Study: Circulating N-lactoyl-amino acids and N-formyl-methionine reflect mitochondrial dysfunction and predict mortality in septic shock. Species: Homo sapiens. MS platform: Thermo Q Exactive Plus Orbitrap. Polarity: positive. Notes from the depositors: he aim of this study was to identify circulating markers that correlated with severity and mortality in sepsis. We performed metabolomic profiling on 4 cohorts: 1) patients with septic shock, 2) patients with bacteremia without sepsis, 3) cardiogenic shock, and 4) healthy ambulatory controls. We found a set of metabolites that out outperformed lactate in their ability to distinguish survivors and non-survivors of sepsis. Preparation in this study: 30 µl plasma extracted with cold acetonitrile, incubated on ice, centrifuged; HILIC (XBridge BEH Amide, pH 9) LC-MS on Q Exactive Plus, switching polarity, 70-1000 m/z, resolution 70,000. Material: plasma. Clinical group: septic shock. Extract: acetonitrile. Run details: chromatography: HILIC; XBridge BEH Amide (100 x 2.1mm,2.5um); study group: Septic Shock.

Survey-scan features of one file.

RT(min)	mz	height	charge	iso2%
1.58	193.143	5.7e5	-	-
1.58	772.619	5.1e5	1	-
1.58	130.065	4.0e5	-	-
1.58	159.102	3.9e5	-	-
1.58	169.134	3.7e5	-	-
1.58	87.622	2.8e5	-	-
1.58	194.138	2.3e5	-	-
1.58	71.072	1.1e5	-	-
1.60	718.536	7.4e5	1	-
1.60	776.580	6.9e5	1	-
1.60	759.629	6.7e5	-	-
1.60	227.175	5.3e5	-	-
1.60	86.096	3.5e5	-	-
1.60	796.523	3.3e5	-	-
1.60	196.144	2.0e5	-	-
1.60	140.011	1.9e5	-	-
1.60	143.107	1.9e5	-	-
1.60	81.617	1.4e5	-	-
1.62	809.650	1.2e6	1	-
1.62	77.949	1.1e6	-	-
1.62	904.590	1.1e6	1	-
1.62	199.108	1.0e6	-	-
1.62	816.621	1.0e6	1	-
1.62	214.090	9.1e5	-	-
1.62	757.621	8.8e5	-	-
1.62	98.984	8.6e5	-	-
1.62	774.563	8.5e5	1	-
1.62	689.558	8.3e5	-	-
1.62	783.635	8.0e5	-	-
1.62	627.534	6.6e5	1	-
1.62	674.531	6.0e5	-	-
1.62	732.607	6.0e5	-	-
1.62	818.637	5.6e5	1	-
1.62	592.470	5.2e5	-	-
1.62	207.149	4.9e5	-	-
1.62	256.300	4.8e5	-	-
1.62	422.326	4.5e5	-	-
1.62	429.377	4.4e5	-	-
1.62	876.559	4.3e5	-	-
1.62	78.285	3.8e5	-	-
1.62	728.578	3.7e5	-	-
1.62	575.502	3.5e5	-	-
1.62	852.560	3.1e5	-	-
1.62	538.483	3.0e5	-	-
1.62	781.621	2.9e5	-	-
1.62	81.064	2.8e5	-	-
1.62	603.534	2.5e5	-	-
1.62	170.056	2.4e5	-	-
1.62	151.099	2.2e5	-	-
1.62	805.620	1.7e5	-	-
1.62	90.183	1.6e5	-	-
1.62	854.573	1.5e5	-	-
1.62	85.027	1.3e5	-	-
1.64	157.084	3.3e5	-	-
1.64	152.128	2.6e5	-	-
1.64	581.239	2.4e5	-	-
1.64	880.590	2.3e5	-	-
1.64	74.060	2.3e5	-	-
1.64	506.360	2.2e5	-	-
1.64	186.051	2.0e5	-	-
1.64	130.086	2.0e5	-	-
1.64	594.485	2.0e5	-	-
1.64	844.653	1.8e5	-	-
1.64	139.050	1.4e5	-	-
1.64	564.438	1.1e5	-	-
1.64	300.134	1.0e5	-	-
1.64	124.076	9.4e4	-	-
1.66	80.049	9.1e5	-	-
1.66	572.371	4.6e5	-	-
1.66	550.386	4.5e5	-	-
1.66	179.128	4.3e5	-	-
1.66	72.081	4.3e5	-	-
1.66	188.077	3.8e5	-	-
1.66	392.279	3.1e5	-	-
1.66	285.123	2.4e5	-	-
1.66	141.102	2.1e5	-	-
1.66	156.102	1.1e5	-	-
1.68	583.255	9.3e5	1	-
1.68	299.139	9.0e5	1	-
1.68	548.371	5.6e5	1	-
1.68	218.065	4.7e5	-	-
1.68	582.423	2.6e5	-	-
1.68	466.329	1.5e5	-	-
1.68	283.108	1.4e5	-	-
1.68	536.371	1.1e5	-	-
1.68	128.107	7.7e4	-	-
1.68	217.068	7.2e4	-	-
1.70	356.279	5.3e5	-	-
1.70	580.408	4.5e5	-	-
1.70	438.297	4.4e5	-	-
1.70	510.393	3.8e5	-	-
1.70	530.324	2.6e5	-	-
1.70	464.313	2.1e5	-	-
1.70	104.105	1.8e5	-	-
1.70	879.702	1.6e5	-	-
1.70	111.092	8.9e4	-	-
1.70	95.085	6.4e4	-	-
1.71	366.264	6.1e5	-	-
1.71	104.107	5.6e5	-	-
1.71	442.352	4.7e5	-	-
1.71	508.340	4.1e5	1	-
1.71	124.083	3.4e5	-	-
1.71	478.331	3.3e5	-	-
1.71	302.215	2.3e5	-	-
1.73	80.049	7.8e5	-	-
1.73	504.308	5.9e5	-	-
1.73	578.392	4.9e5	-	-
1.73	75.100	1.3e5	-	-
1.75	500.276	3.7e5	-	-
1.75	552.378	1.2e5	-	-
1.75	93.021	7.8e4	-	-
1.77	340.248	4.6e5	-	-
1.77	301.096	2.5e5	-	-
1.77	184.060	2.2e5	-	-
1.77	330.264	1.7e5	-	-
1.77	152.071	1.5e5	-	-
1.79	138.055	1.2e6	-	-
1.79	175.087	9.3e5	1	10
1.79	366.235	5.7e5	-	-
1.79	72.081	4.4e5	-	-
1.79	414.321	3.8e5	1	-
1.79	201.044	3.7e5	-	-
1.79	90.091	1.7e5	-	-
1.79	758.625	1.7e5	1	-
1.79	195.113	1.0e5	-	-
1.79	379.211	9.3e4	-	-
1.79	733.613	6.0e4	-	-
1.81	468.308	1.2e6	1	-
1.81	115.050	7.0e5	-	-
1.81	218.092	5.6e5	1	-
1.81	425.345	2.7e5	-	-
1.81	673.528	2.7e5	1	-
1.81	476.276	2.7e5	-	-
1.81	689.559	2.1e5	-	-
1.81	111.055	1.6e5	-	-
1.81	876.560	1.6e5	-	-
1.81	405.367	1.5e5	-	-
1.81	238.051	1.3e5	-	-
1.81	213.102	9.9e4	-	-
1.81	723.540	9.5e4	-	-
1.81	178.099	9.3e4	-	-
1.81	122.060	9.2e4	-	-
1.81	145.076	9.1e4	-	-
1.81	102.055	8.9e4	-	-
1.81	887.564	8.5e4	-	-
1.81	902.573	8.3e4	-	-
1.81	192.105	8.3e4	-	-
1.81	280.264	7.3e4	-	-
1.81	181.072	7.3e4	-	-
1.81	851.670	7.1e4	-	-
1.81	284.116	7.0e4	-	-
1.81	135.117	6.3e4	-	-
1.81	717.589	6.1e4	-	-
1.81	846.754	5.8e4	-	-
1.83	80.049	7.1e5	-	-
1.83	452.277	6.2e5	1	-
1.83	137.071	5.1e5	-	-
1.83	396.311	4.5e5	1	-
1.83	144.102	2.8e5	-	-
1.83	175.034	1.7e5	-	-
1.83	880.590	1.6e5	-	-
1.83	412.305	1.5e5	-	-
1.83	848.769	1.5e5	-	-
1.83	582.245	1.4e5	-	-
1.83	449.117	1.3e5	-	-
1.83	339.201	1.3e5	-	-
1.83	852.559	1.2e5	-	-
1.83	200.997	1.2e5	-	-
1.83	787.662	1.0e5	-	-
1.83	815.691	9.9e4	-	-
1.83	603.534	9.5e4	-	-
1.83	902.815	9.4e4	1	-
1.83	230.084	9.3e4	-	-
1.83	599.503	8.6e4	-	-
1.83	725.556	8.2e4	-	-
1.83	872.769	7.6e4	-	-
1.83	906.598	7.5e4	-	-
1.83	132.044	7.1e4	-	-
1.83	157.076	6.9e4	-	-
1.83	577.518	6.9e4	-	-
1.83	369.351	6.6e4	-	-
1.83	850.781	6.2e4	-	-
1.83	179.118	5.5e4	-	-
1.83	169.122	4.3e4	-	-
1.85	372.311	9.7e5	1	-
1.85	86.060	6.2e5	-	-
1.85	225.999	3.6e5	-	-
1.85	394.295	2.2e5	1	-
1.85	316.114	1.3e5	-	-
1.85	187.144	7.2e4	-	-
1.87	87.055	4.0e5	-	-
1.87	361.183	1.6e5	-	-
1.87	70.029	1.0e5	-	-
1.87	330.246	8.7e4	-	-
1.87	128.008	5.7e4	-	-
1.89	126.012	1.1e6	-	-
1.89	129.066	7.4e5	-	-
1.89	246.068	6.1e5	-	-
1.89	303.123	4.1e5	-	-
1.89	116.071	2.7e5	-	-
